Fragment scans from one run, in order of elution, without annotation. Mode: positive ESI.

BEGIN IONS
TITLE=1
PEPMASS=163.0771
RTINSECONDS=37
163.077 100
105.030 22
127.069 20
140.111 9
142.036 8
148.085 8
133.077 8
153.112 7
143.087 7
89.060 6
98.063 6
140.041 6
110.098 5
145.080 5
84.964 5
99.046 5
108.078 4
END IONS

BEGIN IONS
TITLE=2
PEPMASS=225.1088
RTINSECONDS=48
225.111 100
206.075 14
207.052 12
207.113 11
178.120 11
207.145 11
206.159 10
120.083 10
184.009 10
162.055 9
202.090 9
141.958 9
152.076 8
179.114 8
184.987 8
130.048 8
153.054 8
182.981 8
185.006 8
190.051 8
121.064 7
150.050 7
180.069 7
209.088 7
213.084 7
97.026 7
124.077 7
160.075 7
203.066 7
208.834 7
117.070 7
148.039 7
150.090 7
86.058 7
165.053 7
175.113 7
END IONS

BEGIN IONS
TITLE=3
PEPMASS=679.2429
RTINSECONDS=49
365.136 100
337.107 68
366.140 31
338.109 6
365.084 6
442.188 5
320.114 5
163.066 5
167.066 5
203.089 5
337.944 5
367.141 4
443.910 4
156.058 4
644.853 4
221.033 4
449.130 4
456.230 4
596.137 4
242.129 4
444.184 4
303.030 4
408.981 4
525.084 4
339.072 4
347.000 4
443.174 4
492.922 4
254.117 3
425.061 3
145.058 3
365.018 3
387.121 3
387.143 3
407.970 3
486.149 3
END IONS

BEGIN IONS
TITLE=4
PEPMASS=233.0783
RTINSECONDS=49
233.079 100
105.034 10
163.075 9
87.098 8
132.101 6
216.094 6
197.119 6
196.995 6
114.036 5
157.081 5
187.142 5
192.037 5
84.960 4
211.050 4
86.089 4
207.030 4
212.098 4
194.088 4
212.059 4
228.951 4
173.084 3
180.915 3
139.074 3
180.031 3
127.085 3
155.999 3
189.116 3
END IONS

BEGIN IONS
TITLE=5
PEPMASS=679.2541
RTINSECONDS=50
365.137 100
337.104 48
366.142 26
341.186 7
344.130 5
338.100 5
352.184 4
442.054 4
338.076 4
295.113 4
168.077 4
203.089 4
409.167 4
551.108 4
370.033 4
143.068 3
311.998 3
299.195 3
498.678 3
577.672 3
190.049 3
204.094 3
366.064 3
468.079 3
490.061 3
509.086 3
524.135 3
527.188 3
191.082 3
390.142 3
534.586 3
624.157 3
141.919 3
274.964 3
289.029 3
308.107 3
END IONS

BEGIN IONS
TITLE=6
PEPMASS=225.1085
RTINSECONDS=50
225.108 100
160.114 11
183.063 10
126.058 9
124.077 8
143.953 8
209.082 7
177.043 6
171.048 6
207.084 6
191.109 6
203.053 6
184.970 5
190.044 5
188.113 5
180.104 5
208.062 5
181.059 5
123.000 4
167.069 4
178.094 4
80.045 4
160.974 4
178.117 4
173.101 4
81.045 4
125.096 4
207.064 4
189.062 4
221.032 4
136.043 3
183.981 3
207.142 3
END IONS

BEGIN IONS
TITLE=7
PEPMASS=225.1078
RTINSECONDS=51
225.109 100
176.071 10
206.086 8
162.058 8
150.136 8
148.047 7
90.951 7
184.919 7
186.023 7
148.107 7
203.021 7
205.083 7
109.062 6
153.061 6
82.064 6
165.107 6
181.053 6
138.057 6
178.133 6
179.090 6
199.092 6
163.053 5
149.117 5
212.986 5
170.066 5
180.058 5
160.073 5
188.071 5
124.115 4
207.101 4
END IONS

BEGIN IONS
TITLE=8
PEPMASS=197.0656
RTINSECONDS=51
197.066 100
140.046 25
134.093 10
132.042 9
182.040 7
155.058 7
151.065 6
179.083 6
99.092 6
133.078 5
161.075 5
180.055 5
181.155 5
151.085 5
152.095 5
124.103 5
124.994 5
139.033 5
155.110 5
166.028 4
95.034 4
178.085 4
136.924 4
137.079 4
136.073 4
137.058 4
138.072 4
151.108 4
159.048 3
166.057 3
185.046 3
96.080 3
105.052 3
154.052 3
169.081 3
94.063 3
END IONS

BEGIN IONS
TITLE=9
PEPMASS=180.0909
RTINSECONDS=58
171.086 100
180.091 51
143.105 12
125.094 11
151.072 8
163.027 7
171.217 7
137.027 6
163.124 5
176.899 5
118.044 5
177.097 5
107.086 5
128.052 5
126.053 4
159.104 4
169.986 4
102.971 4
142.067 4
125.001 4
172.085 4
133.021 4
124.050 4
135.056 4
141.019 4
162.075 4
127.052 3
145.014 3
160.077 3
151.013 3
153.064 3
157.968 3
129.020 2
114.906 2
149.018 2
END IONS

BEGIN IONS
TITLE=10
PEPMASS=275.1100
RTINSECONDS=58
275.110 100
217.103 10
170.079 5
268.021 4
233.006 4
133.102 4
271.067 4
179.021 4
203.092 4
150.107 3
273.124 3
148.076 3
259.107 3
242.211 3
256.034 3
145.073 3
169.984 3
188.106 3
215.175 3
220.135 3
121.100 3
167.037 3
223.075 3
257.095 3
263.044 3
84.078 3
135.092 3
173.991 3
193.065 3
230.122 3
252.922 3
263.079 3
186.055 2
137.063 2
149.069 2
172.859 2
END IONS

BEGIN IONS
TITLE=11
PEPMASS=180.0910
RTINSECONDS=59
171.085 100
180.092 93
143.105 11
151.067 11
127.051 6
162.082 6
125.093 5
137.023 5
123.039 4
160.055 4
160.934 4
161.076 4
173.045 4
169.080 4
156.996 3
123.072 3
144.062 3
135.091 3
97.064 3
107.086 3
143.078 3
160.092 3
163.029 3
138.965 3
144.107 3
97.101 2
162.058 2
175.956 2
95.973 2
118.048 2
126.099 2
134.096 2
END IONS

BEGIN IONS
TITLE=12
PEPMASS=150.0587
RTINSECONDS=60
105.033 100
150.062 87
91.007 20
106.031 19
130.017 18
106.011 15
122.019 13
140.042 13
127.051 12
110.081 9
82.015 8
95.048 7
END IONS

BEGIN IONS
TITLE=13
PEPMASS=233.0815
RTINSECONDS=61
233.078 100
217.074 8
168.102 7
127.052 6
218.070 6
179.132 6
139.052 6
196.126 6
215.123 6
168.067 5
188.023 5
188.135 5
200.069 5
172.031 5
231.176 5
158.058 5
180.023 4
209.066 4
197.015 4
187.124 4
205.077 4
208.049 4
208.997 4
186.112 3
187.107 3
204.096 3
187.028 3
161.098 3
217.159 3
214.056 3
END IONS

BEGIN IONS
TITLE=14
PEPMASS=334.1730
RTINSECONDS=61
149.059 100
150.061 12
105.034 6
221.092 4
151.063 3
175.085 3
152.066 2
176.093 2
145.093 2
257.102 2
158.061 2
315.116 2
149.028 2
220.059 2
131.124 2
128.069 1
253.122 1
262.072 1
155.108 1
175.035 1
148.078 1
193.103 1
160.068 1
203.080 1
207.108 1
314.133 1
168.077 1
202.108 1
253.160 1
263.084 1
286.090 1
81.033 1
138.129 1
192.025 1
233.045 1
239.082 1
END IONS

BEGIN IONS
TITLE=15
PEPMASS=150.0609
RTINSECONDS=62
105.033 100
150.062 79
118.041 9
99.003 8
121.038 7
143.105 6
134.971 6
75.044 5
134.024 5
95.048 5
97.981 5
146.996 5
128.016 5
131.915 5
116.061 4
106.033 4
139.048 4
122.019 4
126.972 4
109.098 4
END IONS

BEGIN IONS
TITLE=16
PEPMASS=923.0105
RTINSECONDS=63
923.013 100
789.988 51
677.979 26
321.928 19
247.930 16
790.997 14
565.964 13
319.931 12
245.934 8
250.911 8
341.931 6
675.989 6
453.944 6
431.948 5
339.937 5
545.967 5
566.958 5
808.012 5
342.919 5
299.923 4
433.941 4
185.948 4
678.966 4
256.961 4
657.979 4
246.919 3
324.928 3
350.961 3
229.923 3
563.966 3
413.935 2
586.954 2
END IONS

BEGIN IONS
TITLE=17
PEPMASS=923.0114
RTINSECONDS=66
923.013 100
789.991 59
677.973 34
247.932 15
565.968 12
321.928 11
453.951 11
433.948 9
790.997 8
319.935 7
250.909 7
807.996 7
245.934 6
341.937 6
545.963 6
268.923 5
678.973 5
454.933 5
566.945 5
675.985 4
248.918 4
329.982 4
299.930 4
256.967 4
431.948 4
317.936 4
563.971 4
320.923 4
236.964 3
END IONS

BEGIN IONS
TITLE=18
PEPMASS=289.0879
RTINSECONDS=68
289.087 100
85.066 13
287.135 12
96.897 11
215.021 10
216.078 9
143.108 9
269.145 9
140.076 8
181.070 8
226.130 8
124.990 8
130.053 8
209.950 8
155.072 8
219.090 8
99.964 7
103.095 7
142.999 7
144.098 7
163.030 7
192.045 7
266.974 7
182.065 7
211.097 7
213.012 7
244.028 7
159.100 7
189.128 7
232.101 7
130.083 6
207.029 6
272.235 6
170.060 6
272.996 6
183.098 6
END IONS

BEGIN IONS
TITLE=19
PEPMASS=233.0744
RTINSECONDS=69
233.077 100
105.033 12
216.123 11
209.060 8
170.052 6
100.995 5
188.064 5
118.035 4
149.060 4
214.110 4
223.101 4
106.037 4
175.064 4
227.971 4
185.226 3
137.058 3
170.982 3
197.038 3
217.108 3
145.014 3
215.024 3
139.078 3
194.063 3
220.065 3
97.062 3
143.084 3
132.077 3
172.056 3
176.104 3
104.048 2
135.090 2
87.045 2
209.948 2
143.033 2
205.991 2
END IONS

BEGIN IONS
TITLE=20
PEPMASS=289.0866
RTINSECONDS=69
289.089 100
114.062 15
270.119 15
218.907 11
118.048 11
139.089 11
264.966 8
248.059 8
287.106 8
243.031 8
266.993 7
270.199 7
111.055 7
147.060 7
141.088 7
232.081 7
110.996 6
177.102 6
271.125 6
276.998 6
223.149 6
157.105 6
178.086 6
212.132 6
231.083 6
241.076 6
271.077 6
272.088 6
259.899 6
129.052 5
224.097 5
261.156 5
102.052 5
123.958 5
215.052 5
142.047 5
END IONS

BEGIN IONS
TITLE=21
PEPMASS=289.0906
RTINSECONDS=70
289.087 100
231.084 9
123.079 8
217.088 8
287.209 7
107.071 7
153.985 6
199.094 6
129.054 6
235.128 6
265.000 5
275.085 5
148.085 5
143.103 5
233.086 5
270.068 5
139.048 4
194.081 4
81.032 4
116.069 4
168.955 4
279.038 4
191.009 4
198.085 4
244.076 4
185.119 4
147.066 4
215.938 4
222.091 4
268.012 4
287.150 4
108.073 3
128.070 3
200.053 3
212.130 3
268.071 3
END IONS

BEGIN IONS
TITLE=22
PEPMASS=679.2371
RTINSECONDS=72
365.135 100
337.103 56
366.140 27
338.108 17
171.930 5
339.105 4
280.939 4
225.059 4
366.026 4
536.617 4
215.028 3
204.084 3
512.515 3
366.085 3
477.977 3
484.424 3
185.079 3
427.101 3
114.035 3
236.954 3
337.047 3
359.126 3
486.073 3
542.076 3
575.143 3
158.920 3
215.973 3
221.095 3
231.997 3
353.056 3
542.812 3
554.101 3
416.838 3
666.256 3
279.137 2
347.871 2
END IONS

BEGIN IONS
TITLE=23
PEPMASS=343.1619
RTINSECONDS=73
163.075 100
105.035 24
164.079 14
183.100 6
261.121 5
305.051 4
111.041 4
256.134 4
265.093 4
325.135 4
164.032 3
184.106 3
221.007 3
283.125 3
142.015 3
163.025 3
224.069 3
239.048 3
341.128 3
234.035 3
245.114 3
272.065 3
320.004 3
163.887 3
111.079 3
187.030 3
310.065 3
91.055 3
143.113 3
263.079 3
275.142 3
313.087 3
217.023 2
269.018 2
270.093 2
221.058 2
END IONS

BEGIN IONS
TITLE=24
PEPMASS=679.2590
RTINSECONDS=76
365.136 100
337.103 58
366.142 28
338.108 13
541.074 5
339.104 4
383.123 3
200.040 3
250.102 3
261.076 3
421.094 3
500.062 3
421.065 3
184.054 3
272.868 3
197.084 3
335.231 3
522.849 3
532.740 3
365.080 3
577.135 2
360.009 2
554.079 2
156.004 2
219.090 2
337.931 2
363.177 2
366.340 2
409.084 2
320.966 2
416.153 2
492.907 2
293.113 2
302.115 2
484.030 2
613.837 2
END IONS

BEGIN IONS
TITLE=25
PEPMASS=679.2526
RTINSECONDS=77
365.134 100
337.104 49
366.139 26
338.116 13
339.108 8
599.065 5
365.062 4
183.106 4
363.055 4
529.084 4
279.037 4
182.020 3
337.006 3
143.068 3
367.134 3
321.045 3
181.086 3
192.100 3
334.098 3
549.198 3
198.043 3
436.923 3
498.920 3
286.990 3
589.090 3
439.049 2
500.086 2
520.480 2
636.131 2
163.073 2
203.090 2
234.076 2
243.104 2
279.091 2
297.122 2
309.019 2
END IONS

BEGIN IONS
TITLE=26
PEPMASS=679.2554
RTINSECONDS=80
365.136 100
337.106 74
366.137 19
338.101 10
143.072 4
524.664 4
365.077 4
348.113 3
124.029 3
149.056 3
280.142 3
252.086 3
365.008 3
437.144 3
521.547 3
653.250 3
358.968 3
583.135 3
156.114 3
642.885 3
273.075 2
383.115 2
191.080 2
349.158 2
386.041 2
423.072 2
528.034 2
173.934 2
229.054 2
525.065 2
199.035 2
444.115 2
494.973 2
585.000 2
303.090 2
339.108 2
END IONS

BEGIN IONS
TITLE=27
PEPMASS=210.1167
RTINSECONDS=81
105.034 100
149.061 87
210.114 59
106.038 14
136.077 11
179.065 11
121.066 10
99.042 10
159.063 10
96.045 8
199.057 7
193.094 6
193.135 6
179.003 5
149.129 5
192.133 5
END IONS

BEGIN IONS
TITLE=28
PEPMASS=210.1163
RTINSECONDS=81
149.059 100
210.115 78
105.033 53
96.044 15
153.084 10
150.062 10
176.946 8
167.129 8
176.983 8
89.050 8
189.002 7
175.086 7
193.093 6
207.193 6
140.060 6
188.964 6
199.040 6
123.074 6
170.119 5
133.101 5
197.010 5
164.070 5
191.035 5
192.007 5
END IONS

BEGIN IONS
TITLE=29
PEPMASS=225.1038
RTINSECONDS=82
207.097 100
105.033 82
99.046 71
186.072 71
166.126 65
180.099 62
149.066 58
178.992 58
167.104 55
184.967 49
142.977 47
152.054 44
111.079 40
143.063 40
162.971 40
139.074 38
202.017 38
110.033 36
116.969 36
184.991 36
213.982 36
119.049 35
165.153 35
206.103 35
208.056 33
150.978 31
203.118 31
132.981 29
209.075 29
END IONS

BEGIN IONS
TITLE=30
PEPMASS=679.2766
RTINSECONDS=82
365.134 100
337.105 50
366.139 26
338.108 14
411.084 4
339.114 4
337.057 3
333.099 3
508.002 3
515.164 3
543.953 3
202.096 3
422.051 3
610.620 3
451.041 3
197.997 3
589.111 3
191.117 2
294.032 2
394.133 2
315.115 2
413.003 2
494.520 2
367.140 2
326.122 2
389.108 2
502.248 2
597.957 2
205.919 2
589.047 2
265.074 2
291.082 2
295.078 2
447.072 2
510.055 2
619.941 2
END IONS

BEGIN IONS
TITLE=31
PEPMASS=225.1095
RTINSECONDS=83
225.109 100
208.067 15
111.053 13
195.001 13
110.105 12
98.987 11
137.094 11
179.081 11
163.108 10
184.011 10
96.046 10
209.128 9
210.071 9
178.090 9
149.058 8
197.104 8
213.044 8
95.040 8
142.098 8
149.096 7
185.044 7
167.106 6
147.084 6
183.053 6
211.092 6
217.092 6
160.075 6
138.036 5
206.152 5
END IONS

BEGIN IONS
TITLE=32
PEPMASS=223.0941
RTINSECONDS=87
223.096 100
202.105 7
172.042 7
200.943 7
154.120 6
193.076 6
136.931 6
180.135 6
185.069 6
201.932 6
79.053 5
179.110 5
132.990 5
207.096 5
176.105 4
188.943 4
183.074 4
END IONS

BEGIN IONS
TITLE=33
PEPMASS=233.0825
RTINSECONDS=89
233.079 100
218.075 13
209.065 8
192.058 5
183.102 4
197.015 4
160.997 4
209.936 4
153.048 3
137.091 3
217.146 3
105.034 3
84.083 3
123.083 3
173.020 3
186.090 3
144.075 2
190.054 2
116.966 2
160.096 2
117.002 2
150.986 2
150.076 2
215.025 2
163.024 2
158.112 2
END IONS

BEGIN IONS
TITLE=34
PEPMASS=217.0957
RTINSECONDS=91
144.081 100
183.102 69
105.035 24
217.098 19
141.090 19
197.017 15
165.092 15
99.043 13
201.112 12
199.098 10
204.057 10
143.105 7
145.077 7
188.070 7
181.080 7
205.064 7
173.100 6
190.058 5
97.067 5
133.061 5
137.091 5
192.049 5
200.129 5
106.032 5
185.046 5
198.111 5
158.114 5
207.061 5
213.044 5
154.037 4
174.159 4
170.153 4
123.079 4
130.062 4
109.097 4
150.978 4
END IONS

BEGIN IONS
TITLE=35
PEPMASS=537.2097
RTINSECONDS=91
337.106 100
338.106 20
225.110 14
223.095 5
365.136 4
206.105 3
173.080 3
226.108 2
139.041 2
276.095 2
307.047 2
330.086 2
439.101 2
243.048 2
304.171 2
325.130 2
407.053 2
279.996 2
362.211 2
295.079 2
297.133 2
511.291 2
319.049 2
352.008 2
366.106 2
153.076 2
153.131 2
164.099 2
227.094 2
276.065 2
460.235 2
175.867 2
291.092 2
296.131 2
336.104 2
389.089 2
END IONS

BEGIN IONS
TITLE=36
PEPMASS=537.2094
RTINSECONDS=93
337.105 100
225.108 12
338.103 11
339.105 4
223.087 2
366.134 2
285.863 2
362.942 2
365.131 2
371.131 2
178.049 2
240.023 2
337.216 2
338.912 2
500.052 2
337.031 2
394.725 2
436.147 2
512.009 2
208.061 2
217.098 2
535.231 2
245.110 1
325.163 1
338.288 1
387.073 1
115.057 1
370.975 1
131.078 1
225.003 1
163.076 1
403.140 1
156.946 1
326.001 1
449.885 1
521.172 1
END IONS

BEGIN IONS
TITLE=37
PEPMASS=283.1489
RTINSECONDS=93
169.172 100
234.145 90
105.034 85
152.070 83
155.131 73
128.986 70
157.018 70
246.075 70
165.024 63
178.997 60
153.125 58
281.144 58
93.069 55
255.126 55
210.107 52
167.150 50
215.936 50
138.104 48
203.020 45
205.153 45
238.123 45
255.045 45
126.101 42
235.063 42
257.066 42
178.086 40
218.113 40
237.075 40
252.007 40
261.057 40
263.176 40
264.113 40
END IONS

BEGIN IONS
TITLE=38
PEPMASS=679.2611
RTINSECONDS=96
365.136 100
337.104 43
338.109 19
366.136 17
367.137 5
321.234 4
423.102 4
261.089 3
462.296 3
365.234 3
138.990 3
344.016 3
473.338 3
395.049 3
471.106 3
390.041 3
438.206 3
364.095 2
182.096 2
339.106 2
260.103 2
585.154 2
299.019 2
337.208 2
175.988 2
293.099 2
313.101 2
334.047 2
335.121 2
418.971 2
663.174 2
156.007 2
333.872 2
572.634 2
658.070 2
336.133 2
END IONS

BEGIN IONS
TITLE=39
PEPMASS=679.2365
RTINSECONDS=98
365.135 100
337.105 38
366.141 30
338.109 7
339.104 4
365.366 3
367.146 3
580.083 3
149.058 2
245.117 2
199.019 2
365.032 2
477.651 2
142.901 2
374.031 2
608.571 2
301.018 2
366.088 2
521.066 2
165.025 2
223.088 2
441.058 2
111.045 2
244.927 2
349.001 2
367.426 2
420.126 2
436.214 2
161.993 2
243.094 2
253.066 2
270.039 2
296.851 2
344.100 2
411.037 2
481.166 2
END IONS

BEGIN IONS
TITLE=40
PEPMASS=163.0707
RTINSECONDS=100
163.074 100
105.033 35
105.019 15
144.047 11
145.047 6
92.055 5
147.081 5
134.063 5
144.008 4
END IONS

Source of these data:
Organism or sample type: Homo sapiens
Mass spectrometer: maXis
Study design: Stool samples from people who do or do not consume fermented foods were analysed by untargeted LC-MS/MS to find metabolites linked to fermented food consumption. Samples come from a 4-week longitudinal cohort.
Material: feces
Study: Danone fermentation study
